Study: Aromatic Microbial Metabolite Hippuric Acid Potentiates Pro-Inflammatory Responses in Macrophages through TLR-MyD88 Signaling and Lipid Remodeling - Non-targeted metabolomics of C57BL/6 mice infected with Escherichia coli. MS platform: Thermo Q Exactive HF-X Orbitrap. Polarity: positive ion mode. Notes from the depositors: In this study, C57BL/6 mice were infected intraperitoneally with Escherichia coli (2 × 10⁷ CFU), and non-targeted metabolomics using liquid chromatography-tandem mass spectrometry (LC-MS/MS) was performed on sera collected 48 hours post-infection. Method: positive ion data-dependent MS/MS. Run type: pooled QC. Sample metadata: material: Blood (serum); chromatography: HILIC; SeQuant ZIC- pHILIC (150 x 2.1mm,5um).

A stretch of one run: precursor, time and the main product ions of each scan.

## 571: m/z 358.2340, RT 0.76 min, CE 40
mzs = { 313.1775,91.0546,193.1348,149.0244,128.9546,141.0685 };
intensities = { 1.000,0.720,0.281,0.276,0.217,0.195 };

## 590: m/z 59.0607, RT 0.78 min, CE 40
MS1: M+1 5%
mzs = { 59.0607,59.0495 };
intensities = { 1.000,0.193 };

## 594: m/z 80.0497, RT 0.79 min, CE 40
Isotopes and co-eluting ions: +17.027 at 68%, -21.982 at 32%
mzs = { 80.0497 };
intensities = { 1.000 };

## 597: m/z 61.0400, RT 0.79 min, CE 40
mzs = { 61.0400,54.1549,58.9768 };
intensities = { 1.000,0.024,0.023 };

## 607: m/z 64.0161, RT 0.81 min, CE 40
mzs = { 55.7601,62.4162,60.8574,60.0993,52.0778,57.6709,50.6662,60.5247,58.7710,59.8438 };
intensities = { 1.000,0.949,0.945,0.878,0.846,0.843,0.827,0.806,0.773,0.773 };

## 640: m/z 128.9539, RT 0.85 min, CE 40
mzs = { 128.9538,62.9820,98.0561 };
intensities = { 1.000,0.138,0.081 };

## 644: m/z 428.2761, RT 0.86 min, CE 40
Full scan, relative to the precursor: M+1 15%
mzs = { 304.2239,142.8644,193.1343,206.0618 };
intensities = { 1.000,0.698,0.655,0.632 };

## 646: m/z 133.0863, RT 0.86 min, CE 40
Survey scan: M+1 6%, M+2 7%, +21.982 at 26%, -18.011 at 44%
mzs = { 105.0700,91.0551,52.0114 };
intensities = { 1.000,0.676,0.608 };

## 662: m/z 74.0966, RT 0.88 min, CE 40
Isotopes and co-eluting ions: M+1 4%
mzs = { 74.0966,74.0603 };
intensities = { 1.000,0.005 };

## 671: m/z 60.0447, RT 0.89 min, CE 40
mzs = { 60.0447,60.0558,60.0812 };
intensities = { 1.000,0.513,0.374 };

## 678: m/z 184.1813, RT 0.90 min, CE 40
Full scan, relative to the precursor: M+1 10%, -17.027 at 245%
mzs = { 113.1078,72.0811,98.0967,184.1834,96.0811,141.1391,139.1232,70.0652,114.0913,161.0239 };
intensities = { 1.000,0.963,0.734,0.720,0.518,0.497,0.300,0.271,0.144,0.136 };

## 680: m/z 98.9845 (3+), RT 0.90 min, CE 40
mzs = { 98.9845,54.4853 };
intensities = { 1.000,0.033 };
